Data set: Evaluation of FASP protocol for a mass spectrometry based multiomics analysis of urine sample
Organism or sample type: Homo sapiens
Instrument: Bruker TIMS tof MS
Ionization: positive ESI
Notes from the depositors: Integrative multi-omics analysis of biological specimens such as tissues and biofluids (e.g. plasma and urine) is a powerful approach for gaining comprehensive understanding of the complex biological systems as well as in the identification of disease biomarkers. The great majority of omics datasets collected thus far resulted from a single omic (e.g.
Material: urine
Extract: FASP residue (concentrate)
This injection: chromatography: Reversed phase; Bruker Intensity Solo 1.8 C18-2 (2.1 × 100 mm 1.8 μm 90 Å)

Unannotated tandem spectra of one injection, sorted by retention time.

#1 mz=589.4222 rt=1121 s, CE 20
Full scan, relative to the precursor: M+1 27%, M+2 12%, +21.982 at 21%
{589.424, 100}
{41.037, 18}
{334.196, 18}
{273.104, 14}
{367.351, 13}
{452.344, 9}
{501.343, 5}
{60.028, 4}
{108.145, 4}
{260.937, 4}
{316.776, 4}
{385.888, 4}
{441.269, 4}
{561.207, 4}

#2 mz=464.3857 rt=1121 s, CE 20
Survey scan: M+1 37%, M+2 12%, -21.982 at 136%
{464.385, 100}
{46.064, 2}
{335.165, 1}
{391.204, 1}

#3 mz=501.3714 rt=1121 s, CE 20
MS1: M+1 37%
{501.373, 100}
{59.062, 8}
{45.032, 7}
{467.509, 7}
{60.065, 7}
{485.345, 5}
{440.387, 4}
{46.065, 4}
{440.345, 4}
{315.152, 3}
{126.995, 2}
{354.074, 2}
{165.990, 1}
{213.883, 1}

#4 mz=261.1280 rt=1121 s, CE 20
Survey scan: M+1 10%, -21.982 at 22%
{261.129, 100}
{163.555, 47}
{45.778, 10}
{53.357, 10}
{233.242, 10}

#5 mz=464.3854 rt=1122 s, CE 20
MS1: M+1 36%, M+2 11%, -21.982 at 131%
{464.385, 100}
{125.056, 2}
{361.176, 2}
{240.833, 1}
{271.336, 1}

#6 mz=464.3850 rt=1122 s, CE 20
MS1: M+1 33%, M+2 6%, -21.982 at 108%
{464.385, 100}
{335.205, 3}
{409.168, 2}
{380.381, 2}
{425.810, 2}
{111.042, 2}
{379.193, 1}
{142.058, 1}
{335.165, 1}
{60.048, 1}

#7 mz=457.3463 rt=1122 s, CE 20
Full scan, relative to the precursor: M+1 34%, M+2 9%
{457.346, 100}
{57.069, 17}
{58.072, 7}
{46.064, 7}
{172.115, 4}
{291.248, 4}
{93.068, 4}
{270.014, 4}
{62.058, 4}
{185.135, 3}
{315.175, 2}
{268.022, 2}
{261.127, 2}
{51.000, 1}

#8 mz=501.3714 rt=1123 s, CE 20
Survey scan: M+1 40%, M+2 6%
{501.370, 100}
{59.059, 28}
{46.064, 13}
{60.080, 12}
{359.208, 8}
{251.089, 7}
{466.362, 6}
{149.096, 5}
{220.797, 2}

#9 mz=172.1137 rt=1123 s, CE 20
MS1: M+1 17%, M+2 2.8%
{41.299, 100}
{95.575, 100}
{160.699, 100}

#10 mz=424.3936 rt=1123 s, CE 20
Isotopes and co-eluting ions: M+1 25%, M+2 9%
{424.394, 100}
{133.086, 29}
{158.135, 28}
{123.115, 19}
{135.090, 18}
{76.074, 17}
{266.285, 13}
{162.868, 4}
{245.729, 4}
{278.172, 4}

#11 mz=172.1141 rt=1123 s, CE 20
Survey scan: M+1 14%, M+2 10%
{57.039, 100}
{93.081, 100}

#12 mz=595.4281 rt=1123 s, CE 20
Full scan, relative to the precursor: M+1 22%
{595.429, 100}
{576.569, 68}
{46.064, 52}
{283.268, 39}
{242.280, 33}
{195.121, 31}
{581.450, 29}
{229.069, 27}
{269.245, 19}
{395.205, 18}
{373.386, 11}
{232.202, 8}
{350.306, 8}
{367.917, 8}

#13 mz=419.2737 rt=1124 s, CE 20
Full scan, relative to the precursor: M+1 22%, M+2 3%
{419.273, 100}
{44.058, 10}
{286.118, 5}
{44.012, 5}
{153.050, 5}
{289.132, 2}
{70.029, 1}
{213.143, 1}
{236.127, 1}
{280.794, 1}

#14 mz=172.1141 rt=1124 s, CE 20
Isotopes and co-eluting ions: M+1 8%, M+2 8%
{152.046, 100}
{158.120, 100}

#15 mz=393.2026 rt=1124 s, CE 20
{57.070, 100}
{172.114, 53}
{46.064, 43}
{45.033, 35}
{41.039, 24}
{55.054, 21}
{59.991, 20}
{116.051, 20}
{204.085, 20}
{42.042, 12}
{46.993, 11}
{173.118, 11}
{40.961, 10}
{71.085, 10}

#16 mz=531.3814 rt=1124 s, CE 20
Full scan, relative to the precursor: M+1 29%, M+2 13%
{531.381, 100}
{46.063, 30}
{455.122, 24}
{395.156, 19}
{457.117, 18}
{167.069, 17}
{270.022, 16}
{224.057, 15}
{417.200, 12}
{72.081, 12}
{164.960, 12}
{515.355, 12}
{456.123, 5}
{456.330, 5}

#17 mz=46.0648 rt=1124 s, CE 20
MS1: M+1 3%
{44.999, 100}

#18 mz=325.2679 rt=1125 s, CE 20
{325.267, 100}
{46.066, 64}
{46.060, 51}
{86.059, 48}
{296.229, 45}
{118.995, 41}
{195.118, 39}
{197.052, 9}
{208.084, 9}
{323.163, 9}

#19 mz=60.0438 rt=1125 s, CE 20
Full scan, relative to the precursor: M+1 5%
{40.679, 100}
{52.718, 100}

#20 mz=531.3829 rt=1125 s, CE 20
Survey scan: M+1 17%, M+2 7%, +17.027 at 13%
{531.382, 100}
{45.033, 21}
{172.113, 20}
{455.127, 14}
{102.093, 11}
{170.102, 11}
{319.214, 8}
{267.011, 7}
{269.014, 7}
{282.283, 7}
{442.399, 6}
{515.359, 5}
{457.124, 5}
{425.402, 3}

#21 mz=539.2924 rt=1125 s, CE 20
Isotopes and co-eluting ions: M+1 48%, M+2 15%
{539.293, 100}
{327.197, 84}
{40.961, 53}
{133.088, 52}
{60.044, 51}
{283.167, 45}
{250.248, 44}
{483.293, 43}
{483.566, 40}
{537.578, 37}
{330.297, 32}
{492.546, 31}
{282.276, 29}
{457.132, 25}

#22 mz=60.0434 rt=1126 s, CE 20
{45.733, 100}

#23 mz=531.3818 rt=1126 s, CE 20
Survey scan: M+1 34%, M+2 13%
{531.384, 100}
{456.123, 17}
{57.070, 14}
{172.113, 12}
{484.444, 11}
{60.045, 10}
{515.408, 9}
{151.096, 8}
{455.119, 8}
{392.286, 7}
{447.168, 7}
{444.404, 7}
{236.140, 5}
{61.052, 3}

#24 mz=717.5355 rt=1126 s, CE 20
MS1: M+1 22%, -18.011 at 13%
{717.534, 100}
{349.197, 73}
{351.210, 46}
{213.160, 40}
{163.167, 28}
{715.543, 27}
{715.514, 24}
{352.212, 23}
{350.204, 22}
{333.197, 22}
{353.224, 22}
{421.220, 21}
{439.316, 21}
{564.451, 20}

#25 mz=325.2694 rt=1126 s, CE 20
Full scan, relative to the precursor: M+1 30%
{186.220, 100}
{46.066, 96}
{325.269, 83}
{249.162, 67}
{45.033, 61}
{98.012, 20}
{248.858, 20}
{284.091, 20}

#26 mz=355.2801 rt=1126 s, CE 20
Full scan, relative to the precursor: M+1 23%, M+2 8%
{355.279, 100}
{41.040, 23}
{46.064, 22}
{58.066, 17}
{90.976, 9}
{45.908, 5}
{129.159, 3}
{133.147, 3}
{211.791, 3}
{262.707, 3}
{281.754, 3}
{326.727, 3}

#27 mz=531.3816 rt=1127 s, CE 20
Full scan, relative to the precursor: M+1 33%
{531.384, 100}
{57.070, 24}
{455.126, 22}
{46.066, 19}
{249.078, 15}
{455.361, 11}
{485.354, 11}
{172.113, 10}
{128.142, 7}
{464.386, 6}
{457.119, 5}
{512.339, 3}
{202.859, 2}
{431.269, 2}

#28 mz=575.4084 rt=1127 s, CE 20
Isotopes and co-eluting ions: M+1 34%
{575.409, 100}
{74.095, 11}
{74.070, 9}
{76.073, 8}
{558.321, 8}
{136.069, 7}
{573.427, 7}
{181.022, 7}
{129.066, 6}
{205.080, 6}
{517.451, 6}
{195.120, 6}
{522.465, 6}
{368.341, 5}

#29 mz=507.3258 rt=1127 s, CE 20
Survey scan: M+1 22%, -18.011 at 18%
{507.325, 100}
{123.026, 48}
{395.196, 30}
{505.310, 30}
{172.115, 9}
{176.804, 9}
{358.842, 9}
{446.653, 9}

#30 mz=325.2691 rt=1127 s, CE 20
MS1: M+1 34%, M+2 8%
{55.053, 100}
{136.076, 69}
{325.267, 54}
{41.041, 40}
{71.084, 19}
{92.101, 13}

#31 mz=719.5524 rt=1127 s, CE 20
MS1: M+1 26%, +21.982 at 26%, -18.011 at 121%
{351.211, 100}
{353.224, 77}
{717.528, 74}
{46.066, 58}
{349.198, 46}
{369.353, 46}
{195.096, 25}
{347.180, 23}
{352.212, 22}
{203.099, 21}
{350.200, 21}
{495.260, 20}
{184.071, 20}
{604.680, 18}

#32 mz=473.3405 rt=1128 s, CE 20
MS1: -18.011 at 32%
{473.340, 100}
{406.328, 29}
{57.068, 28}
{288.029, 25}
{335.904, 22}
{158.980, 17}
{431.342, 12}
{122.906, 6}
{416.918, 6}

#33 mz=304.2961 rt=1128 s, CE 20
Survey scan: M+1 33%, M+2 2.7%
{304.296, 100}
{212.236, 58}
{58.065, 38}
{91.052, 24}
{164.104, 20}
{257.263, 18}
{213.239, 13}
{274.827, 4}

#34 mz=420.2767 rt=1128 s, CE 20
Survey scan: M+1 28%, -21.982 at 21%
{420.274, 100}
{149.021, 24}
{155.067, 20}
{389.166, 18}
{172.113, 15}
{293.133, 12}
{313.300, 4}

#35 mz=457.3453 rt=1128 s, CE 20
{457.345, 100}
{41.040, 13}
{57.071, 11}
{141.126, 10}
{190.042, 9}
{118.050, 8}
{315.178, 7}
{352.102, 5}
{100.075, 5}
{272.014, 5}
{311.149, 4}
{395.156, 4}
{325.311, 3}
{157.155, 3}

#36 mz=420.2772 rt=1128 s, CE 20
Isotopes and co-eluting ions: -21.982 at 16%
{420.276, 100}
{149.022, 16}
{135.979, 14}
{40.961, 13}
{59.992, 11}
{112.045, 11}
{404.234, 11}
{374.304, 7}
{333.163, 6}
{45.033, 4}
{260.267, 3}
{267.863, 3}
{316.776, 3}
{328.679, 3}

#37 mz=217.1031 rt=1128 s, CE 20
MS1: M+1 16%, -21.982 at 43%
{217.104, 100}

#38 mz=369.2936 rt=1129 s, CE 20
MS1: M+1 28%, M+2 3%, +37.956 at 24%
{369.294, 100}
{135.119, 20}
{103.053, 14}
{165.088, 14}
{351.157, 11}
{230.199, 11}
{204.180, 11}
{233.221, 9}
{205.195, 8}
{133.118, 7}
{266.998, 6}
{159.193, 3}
{168.788, 3}
{203.848, 3}

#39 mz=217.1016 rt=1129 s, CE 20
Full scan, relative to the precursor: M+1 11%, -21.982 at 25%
{45.506, 100}

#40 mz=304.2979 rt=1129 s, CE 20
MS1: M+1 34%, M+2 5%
{304.295, 100}
{58.064, 78}
{213.238, 45}
{91.054, 26}
{285.227, 18}
{159.082, 7}
{166.136, 7}
{184.916, 7}

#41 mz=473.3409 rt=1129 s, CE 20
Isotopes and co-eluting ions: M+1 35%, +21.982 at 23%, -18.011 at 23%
{473.345, 100}
{60.994, 20}
{339.339, 19}
{165.090, 17}
{406.318, 14}
{399.265, 10}
{328.132, 8}
{77.934, 4}
{105.117, 4}
{357.209, 4}
{420.314, 4}

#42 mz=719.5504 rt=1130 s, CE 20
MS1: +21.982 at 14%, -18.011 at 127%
{717.540, 100}
{352.217, 41}
{353.228, 41}
{717.516, 36}
{136.118, 33}
{351.211, 33}
{527.341, 29}
{349.196, 27}
{350.201, 25}
{184.177, 21}
{211.093, 19}
{563.271, 18}
{336.219, 17}
{607.458, 15}

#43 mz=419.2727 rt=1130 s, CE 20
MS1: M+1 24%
{419.272, 100}
{121.028, 7}
{41.039, 6}
{68.058, 5}
{349.210, 4}
{365.139, 4}
{383.173, 4}
{200.097, 3}
{213.051, 2}
{292.129, 1}
{279.717, 1}
{48.978, 1}
{115.116, 1}
{355.180, 1}

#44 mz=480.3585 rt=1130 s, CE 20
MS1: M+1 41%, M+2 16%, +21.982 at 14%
{283.169, 100}
{43.018, 98}
{257.256, 94}
{239.148, 79}
{427.237, 74}
{441.316, 70}
{173.114, 66}
{228.234, 51}
{299.278, 19}
{360.875, 19}

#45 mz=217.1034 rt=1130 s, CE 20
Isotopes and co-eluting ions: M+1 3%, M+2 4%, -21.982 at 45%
{45.038, 100}
{157.176, 80}
{127.113, 26}
{209.701, 26}

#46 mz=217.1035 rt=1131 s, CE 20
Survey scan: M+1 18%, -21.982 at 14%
{73.084, 100}
{217.103, 79}
{149.107, 26}
{178.480, 21}

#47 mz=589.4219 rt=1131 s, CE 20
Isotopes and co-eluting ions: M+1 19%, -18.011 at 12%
{589.421, 100}
{57.069, 15}
{292.162, 12}
{137.016, 10}
{135.046, 9}
{587.413, 9}
{587.439, 8}
{504.272, 7}
{587.470, 3}
{194.019, 2}
{330.820, 2}
{335.663, 2}
{508.523, 2}
{587.500, 2}

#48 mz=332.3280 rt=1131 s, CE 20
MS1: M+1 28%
{332.325, 100}
{40.961, 43}
{240.265, 23}
{110.116, 7}
{267.050, 7}
{312.382, 7}

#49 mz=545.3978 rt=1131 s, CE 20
{545.400, 100}
{46.064, 38}
{60.045, 32}
{55.053, 21}
{211.046, 20}
{61.047, 20}
{371.217, 13}
{216.143, 13}
{291.232, 10}
{338.413, 9}
{417.216, 7}
{198.998, 3}
{275.291, 3}
{312.316, 3}

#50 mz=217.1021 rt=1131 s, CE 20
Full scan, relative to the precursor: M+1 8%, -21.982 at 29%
{94.347, 100}
{143.200, 100}
{157.031, 100}
{158.887, 100}

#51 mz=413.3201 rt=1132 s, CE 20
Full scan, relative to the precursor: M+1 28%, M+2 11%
{413.319, 100}
{57.070, 51}
{172.111, 22}
{59.989, 15}
{46.072, 15}
{60.081, 13}
{116.053, 12}
{144.931, 12}
{301.137, 11}
{45.032, 10}
{309.296, 9}
{335.186, 8}
{71.083, 7}
{188.070, 5}

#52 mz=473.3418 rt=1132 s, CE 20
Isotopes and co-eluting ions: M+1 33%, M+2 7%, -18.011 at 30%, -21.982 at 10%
{473.344, 100}
{57.071, 58}
{76.071, 38}
{123.080, 26}
{55.053, 5}
{269.207, 5}
{294.150, 5}
{383.003, 5}

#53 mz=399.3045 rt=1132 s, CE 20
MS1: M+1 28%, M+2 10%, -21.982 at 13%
{399.305, 100}
{46.066, 50}
{297.281, 12}
{57.069, 11}
{71.084, 8}
{47.067, 7}
{43.055, 7}
{240.100, 5}
{355.143, 3}

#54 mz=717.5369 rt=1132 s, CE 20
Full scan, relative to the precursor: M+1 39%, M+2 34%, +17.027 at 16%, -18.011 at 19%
{717.537, 100}
{310.200, 60}
{715.515, 55}
{349.195, 46}
{715.817, 41}
{184.069, 31}
{655.496, 31}
{371.349, 28}
{701.494, 25}
{350.233, 21}
{578.522, 13}
{349.272, 11}
{360.320, 11}
{715.444, 9}

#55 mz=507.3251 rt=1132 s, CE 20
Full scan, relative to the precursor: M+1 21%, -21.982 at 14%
{507.324, 100}
{46.065, 19}
{335.217, 16}
{391.200, 16}
{243.117, 12}
{421.222, 12}
{249.205, 9}
{299.305, 4}
{114.027, 4}
{309.898, 4}
{388.932, 4}
{390.129, 4}
{480.795, 4}

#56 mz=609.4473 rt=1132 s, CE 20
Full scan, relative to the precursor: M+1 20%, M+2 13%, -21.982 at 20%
{609.445, 100}
{341.209, 76}
{607.377, 59}
{266.994, 55}
{112.120, 46}
{237.188, 46}
{524.472, 45}
{505.360, 42}
{607.435, 38}
{359.160, 32}
{607.521, 32}
{343.206, 30}
{435.802, 13}
{444.682, 13}

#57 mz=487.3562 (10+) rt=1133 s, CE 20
{487.358, 100}
{424.395, 67}
{442.404, 65}
{46.065, 44}
{425.390, 39}
{43.054, 32}
{489.364, 26}
{159.133, 22}
{158.134, 21}
{76.031, 21}
{176.147, 21}
{125.004, 20}
{73.031, 19}
{443.406, 18}

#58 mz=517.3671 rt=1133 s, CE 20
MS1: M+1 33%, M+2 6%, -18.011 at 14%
{517.367, 100}
{76.074, 53}
{46.064, 21}
{406.325, 19}
{58.036, 10}
{232.015, 4}
{259.289, 4}
{353.157, 4}
{368.254, 4}
{492.510, 4}

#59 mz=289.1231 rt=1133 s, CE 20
{123.112, 100}
{43.054, 92}
{57.070, 59}
{143.154, 42}
{289.125, 42}
{228.129, 11}
{102.933, 10}

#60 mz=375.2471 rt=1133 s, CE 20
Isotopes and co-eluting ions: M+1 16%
{375.247, 100}
{189.064, 6}
{43.054, 5}
{250.110, 3}
{317.212, 3}
{249.109, 3}
{59.080, 1}
{71.935, 1}
{83.032, 1}
{175.186, 1}
{194.953, 1}

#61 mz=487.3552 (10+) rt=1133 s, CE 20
{487.356, 100}
{424.392, 66}
{442.402, 48}
{46.065, 39}
{57.070, 33}
{443.406, 24}
{425.404, 16}
{426.394, 14}
{43.056, 12}
{40.559, 11}
{266.283, 9}
{75.025, 9}
{156.124, 9}
{156.137, 9}

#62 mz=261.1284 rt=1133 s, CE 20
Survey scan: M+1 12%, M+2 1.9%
{261.129, 100}
{200.195, 10}
{44.059, 9}
{62.648, 9}
{66.593, 9}
{147.257, 9}

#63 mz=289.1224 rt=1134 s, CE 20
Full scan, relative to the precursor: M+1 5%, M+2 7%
{289.126, 100}
{129.067, 67}
{203.992, 61}
{159.082, 43}
{242.247, 40}
{88.907, 13}
{275.244, 13}

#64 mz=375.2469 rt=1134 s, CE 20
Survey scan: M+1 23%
{375.248, 100}
{235.114, 5}
{243.136, 3}
{265.896, 1}
{63.061, 1}
{175.057, 1}
{231.130, 1}

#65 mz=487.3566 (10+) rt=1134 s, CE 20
{424.393, 100}
{487.358, 92}
{442.403, 54}
{46.065, 44}
{43.055, 31}
{425.387, 30}
{158.133, 28}
{176.145, 23}
{57.070, 22}
{266.282, 16}
{417.201, 15}
{41.038, 14}
{43.018, 13}
{178.142, 12}

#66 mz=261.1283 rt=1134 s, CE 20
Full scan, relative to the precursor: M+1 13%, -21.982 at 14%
{261.130, 100}
{69.783, 2}
{78.156, 2}
{175.557, 2}
{190.402, 2}

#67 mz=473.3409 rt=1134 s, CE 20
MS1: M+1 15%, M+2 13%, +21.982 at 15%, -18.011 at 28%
{473.341, 100}
{177.110, 16}
{131.086, 15}
{76.075, 15}
{291.117, 9}
{112.030, 3}
{133.015, 3}
{394.231, 3}
{443.947, 3}

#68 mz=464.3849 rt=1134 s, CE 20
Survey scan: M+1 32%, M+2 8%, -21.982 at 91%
{464.386, 100}
{46.064, 4}
{142.055, 3}
{195.922, 2}
{57.070, 2}
{69.072, 2}
{215.084, 2}
{421.349, 2}
{207.162, 1}
{427.276, 1}

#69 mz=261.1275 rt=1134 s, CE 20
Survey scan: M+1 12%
{261.128, 100}
{44.059, 8}
{251.852, 8}

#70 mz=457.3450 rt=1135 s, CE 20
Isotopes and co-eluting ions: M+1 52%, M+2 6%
{457.345, 100}
{125.132, 12}
{76.074, 12}
{261.130, 7}
{441.317, 4}
{315.159, 4}
{422.387, 2}
{95.938, 2}
{202.897, 2}
{381.927, 2}

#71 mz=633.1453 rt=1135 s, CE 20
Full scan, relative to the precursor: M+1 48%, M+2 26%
{633.143, 100}
{631.433, 35}
{569.456, 16}
{418.250, 16}
{265.102, 15}
{57.070, 11}
{617.512, 8}
{591.477, 7}
{629.741, 5}
{630.828, 4}
{247.071, 3}
{317.111, 3}
{499.371, 3}
{616.748, 3}

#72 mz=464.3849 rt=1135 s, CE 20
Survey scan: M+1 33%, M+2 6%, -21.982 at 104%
{464.386, 100}
{405.353, 2}
{377.187, 2}
{419.338, 2}

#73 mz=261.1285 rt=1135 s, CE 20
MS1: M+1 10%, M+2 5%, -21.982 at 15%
{261.129, 100}
{79.038, 23}
{139.950, 4}
{198.821, 4}

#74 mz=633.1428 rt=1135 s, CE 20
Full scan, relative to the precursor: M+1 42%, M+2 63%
{633.143, 100}
{372.107, 14}
{631.435, 14}
{209.030, 9}
{57.070, 9}
{375.103, 8}
{631.562, 8}
{224.062, 7}
{45.034, 7}
{588.468, 7}
{607.269, 6}
{352.318, 6}
{504.257, 6}
{616.591, 5}

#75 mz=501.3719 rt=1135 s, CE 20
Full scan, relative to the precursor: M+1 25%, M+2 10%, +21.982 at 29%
{501.376, 100}
{60.082, 27}
{441.324, 26}
{59.060, 25}
{147.104, 21}
{60.054, 20}
{424.397, 20}
{305.156, 9}
{442.401, 9}
{96.101, 5}
{144.822, 5}
{203.776, 5}
{239.292, 5}
{312.849, 5}

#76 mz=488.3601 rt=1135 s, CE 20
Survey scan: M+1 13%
{424.394, 100}
{46.065, 69}
{488.360, 65}
{426.398, 55}
{425.396, 51}
{442.404, 42}
{47.069, 17}
{93.035, 16}
{110.094, 14}
{447.335, 13}
{176.148, 11}
{443.407, 10}
{340.309, 9}
{404.346, 5}

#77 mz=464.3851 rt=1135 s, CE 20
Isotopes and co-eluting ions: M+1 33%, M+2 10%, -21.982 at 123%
{464.385, 100}
{57.069, 3}
{243.119, 2}
{437.319, 2}
{127.035, 2}
{310.120, 2}
{177.111, 1}
{444.852, 1}
{160.986, 1}
{391.210, 1}
{399.403, 1}

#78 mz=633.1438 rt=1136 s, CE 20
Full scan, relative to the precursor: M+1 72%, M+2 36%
{633.142, 100}
{631.427, 18}
{631.489, 17}
{43.054, 9}
{249.151, 6}
{446.119, 6}
{511.401, 6}
{208.036, 6}
{219.177, 5}
{283.046, 4}
{282.052, 4}
{526.458, 3}
{588.461, 3}
{358.062, 2}

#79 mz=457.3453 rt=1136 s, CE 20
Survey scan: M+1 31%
{457.347, 100}
{438.371, 9}
{320.104, 9}
{442.326, 9}
{363.307, 6}
{315.175, 5}
{212.836, 2}
{56.028, 2}
{132.152, 2}
{229.832, 2}
{327.700, 2}

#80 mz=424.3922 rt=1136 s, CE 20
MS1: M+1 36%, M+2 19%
{424.394, 100}
{42.017, 26}
{57.071, 25}
{40.960, 22}
{56.049, 20}
{73.047, 19}
{46.068, 17}
{45.033, 14}
{165.128, 11}
{61.010, 10}
{189.026, 5}
{78.962, 3}
{164.024, 3}
{192.992, 3}

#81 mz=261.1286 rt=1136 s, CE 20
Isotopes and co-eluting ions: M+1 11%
{261.129, 100}
{183.129, 6}
{83.078, 5}

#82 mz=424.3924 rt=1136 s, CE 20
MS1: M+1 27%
{424.394, 100}
{43.053, 18}
{57.069, 12}
{95.086, 10}
{57.037, 10}
{309.174, 9}
{46.065, 8}
{366.369, 8}
{158.136, 7}
{46.074, 6}
{266.278, 6}
{409.369, 6}
{408.372, 5}
{152.144, 5}

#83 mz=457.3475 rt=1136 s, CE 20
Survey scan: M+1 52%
{457.347, 100}
{290.130, 5}
{353.109, 4}
{74.096, 4}
{440.388, 3}
{414.300, 1}
{111.074, 1}
{202.942, 1}
{203.830, 1}
{249.739, 1}
{290.150, 1}
{334.041, 1}
{345.671, 1}

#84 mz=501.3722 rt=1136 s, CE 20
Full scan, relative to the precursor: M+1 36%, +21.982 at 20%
{501.372, 100}
{59.061, 23}
{456.425, 6}
{45.038, 6}
{60.080, 4}
{371.224, 4}
{306.159, 2}
{125.090, 1}
{314.899, 1}
{331.260, 1}
{385.894, 1}
{480.102, 1}

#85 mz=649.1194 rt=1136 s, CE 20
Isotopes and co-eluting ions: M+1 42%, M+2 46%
{649.117, 100}
{239.148, 23}
{504.352, 22}
{40.961, 21}
{335.142, 21}
{175.130, 20}
{647.562, 20}
{207.108, 19}
{281.237, 18}
{575.072, 17}
{252.270, 17}
{264.269, 16}
{647.461, 15}
{184.069, 14}

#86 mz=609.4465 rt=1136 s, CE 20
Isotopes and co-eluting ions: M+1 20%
{609.448, 100}
{341.210, 34}
{355.070, 27}
{326.335, 22}
{607.509, 18}
{89.059, 15}
{285.271, 15}
{327.221, 11}
{301.790, 6}
{431.961, 6}
{531.924, 6}
{547.846, 6}
{556.710, 6}

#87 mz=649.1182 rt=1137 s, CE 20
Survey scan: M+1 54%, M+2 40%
{649.123, 100}
{262.249, 36}
{40.960, 34}
{309.273, 31}
{369.350, 30}
{47.066, 29}
{264.265, 29}
{107.082, 29}
{281.132, 25}
{440.358, 25}
{629.542, 25}
{171.147, 23}
{632.638, 21}
{647.566, 21}

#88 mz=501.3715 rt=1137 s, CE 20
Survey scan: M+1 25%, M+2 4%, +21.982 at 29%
{501.373, 100}
{59.059, 34}
{45.032, 22}
{210.080, 14}
{499.357, 8}
{359.202, 6}
{63.971, 3}
{120.981, 3}
{202.045, 3}
{301.282, 3}
{320.192, 3}

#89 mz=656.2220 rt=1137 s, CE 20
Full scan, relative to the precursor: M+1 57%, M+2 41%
{46.065, 100}
{47.068, 4}

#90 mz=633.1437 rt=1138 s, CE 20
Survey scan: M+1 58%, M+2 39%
{633.146, 100}
{373.091, 7}
{73.046, 6}
{45.032, 5}
{315.141, 4}
{40.961, 4}
{358.067, 4}
{570.468, 4}
{338.379, 4}
{631.444, 3}
{588.477, 3}
{281.053, 3}
{359.062, 3}
{631.566, 3}

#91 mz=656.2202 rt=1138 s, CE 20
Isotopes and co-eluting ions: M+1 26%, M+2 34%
{46.065, 100}
